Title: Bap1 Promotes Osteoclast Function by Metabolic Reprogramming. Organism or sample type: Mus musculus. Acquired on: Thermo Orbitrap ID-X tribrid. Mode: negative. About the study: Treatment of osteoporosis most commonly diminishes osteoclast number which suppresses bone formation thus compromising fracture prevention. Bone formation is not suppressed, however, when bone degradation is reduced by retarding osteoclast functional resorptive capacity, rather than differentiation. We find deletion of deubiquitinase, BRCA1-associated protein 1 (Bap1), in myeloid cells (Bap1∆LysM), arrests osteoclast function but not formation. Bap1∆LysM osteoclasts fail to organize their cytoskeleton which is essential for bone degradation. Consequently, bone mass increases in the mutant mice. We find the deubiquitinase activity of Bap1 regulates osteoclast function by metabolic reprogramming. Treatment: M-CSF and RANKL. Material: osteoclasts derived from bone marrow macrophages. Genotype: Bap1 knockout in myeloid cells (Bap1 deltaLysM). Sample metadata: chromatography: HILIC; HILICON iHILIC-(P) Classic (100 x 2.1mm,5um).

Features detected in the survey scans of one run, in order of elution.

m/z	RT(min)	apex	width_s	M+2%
426.042	7.08	6.4e3	7	-
321.040	7.08	6.1e3	11	-
105.019	7.08	4.6e3	11	-
545.981	7.08	4.3e3	11	-
93.035	7.08	4.1e3	292	-
141.021	7.08	3.8e3	28	-
257.240	7.08	3.2e3	11	-
426.047	7.08	3.1e3	7	-
122.907	7.08	2.8e3	43	-
565.955	7.08	2.7e3	9	-
77.015	7.08	2.3e3	20	-
360.141	7.08	2.2e3	11	-
222.044	7.08	2.1e3	11	-
149.047	7.08	2.1e3	58	-
241.012	7.08	2.1e3	7	-
170.082	7.08	2.0e3	32	-
357.000	7.08	2.0e3	9	-
122.036	7.08	1.9e3	15	-
686.053	7.08	1.7e3	6	-
589.026	7.08	1.6e3	9	-
207.015	7.08	1.6e3	18	-
172.063	7.08	1.5e3	29	-
254.221	7.08	1.4e3	24	-
128.072	7.08	1.3e3	47	-
161.082	7.08	1.3e3	55	-
131.036	7.08	1.2e3	72	-
89.025	7.12	3.1e4	15	-
116.035	7.12	1.8e4	13	-
94.981	7.12	1.3e4	7	-
80.965	7.12	1.0e4	20	-
480.567	7.12	8.9e3	11	-
156.946	7.12	8.8e3	48	-
337.082	7.12	5.6e3	7	-
746.278	7.12	4.8e3	9	-
495.102	7.12	4.3e3	7	-
411.018	7.12	3.4e3	7	-
134.036	7.12	2.3e3	68	-
560.137	7.12	2.2e3	9	-
201.113	7.12	1.8e3	24	-
320.041	7.12	1.7e3	7	-
255.225	7.12	1.4e3	26	-
172.025	7.12	1.4e3	17	-
170.046	7.12	1.2e3	37	-
91.030	7.15	1.9e4	35	-
236.024	7.15	1.8e4	11	-
189.052	7.15	1.4e4	11	-
261.038	7.15	1.3e4	9	-
127.897	7.15	3.8e3	102	-
158.046	7.15	3.2e3	11	-
176.020	7.15	2.0e3	9	-
111.045	7.15	1.3e3	147	-
93.001	7.18	1.5e4	9	-
469.545	7.18	1.2e4	9	-
503.161	7.18	4.3e3	9	-
346.125	7.18	2.9e3	11	-
140.917	7.18	1.7e3	47	-
184.062	7.18	1.6e3	47	-
154.026	7.18	1.3e3	21	-
503.164	7.21	7.3e3	10	-
160.025	7.21	6.1e3	34	-
168.991	7.21	2.8e3	13	-
372.116	7.21	1.9e3	13	-
117.031	7.21	1.4e3	41	-
184.098	7.21	1.2e3	23	-
234.914	7.24	3.2e3	15	-
304.034	7.24	3.0e3	11	-
250.057	7.24	2.8e3	11	-
252.924	7.24	2.6e3	17	-
609.078	7.24	2.6e3	10	-
296.056	7.24	2.1e3	10	-
449.152	7.24	2.1e3	9	-
215.056	7.24	1.5e3	28	-
194.869	7.24	1.4e3	33	-
204.063	7.24	1.3e3	9	-
271.228	7.24	1.3e3	41	-
89.024	7.27	3.2e4	34	-
116.035	7.27	2.8e4	21	-
154.947	7.27	7.9e3	34	-
235.954	7.27	5.7e3	11	-
266.088	7.27	4.8e3	13	-
103.999	7.27	2.3e3	35	-
260.125	7.27	1.9e3	17	-
156.030	7.27	1.5e3	75	-
289.033	7.30	2.8e4	10	-
166.054	7.30	2.5e4	37	-
116.928	7.30	1.7e4	17	-
95.980	7.30	1.5e4	37	-
80.965	7.30	9.8e3	21	-
168.981	7.30	6.9e3	24	-
535.040	7.30	6.6e3	10	-
174.041	7.30	3.3e3	36	-
214.833	7.30	2.8e3	35	-
398.131	7.30	2.4e3	8	-
344.110	7.30	2.0e3	13	-
188.020	7.30	1.8e3	11	-
331.072	7.30	1.4e3	36	-
115.062	7.30	1.3e3	28	-
127.076	7.30	1.2e3	32	-
336.051	7.34	1.5e4	10	-
294.083	7.34	1.3e4	10	-
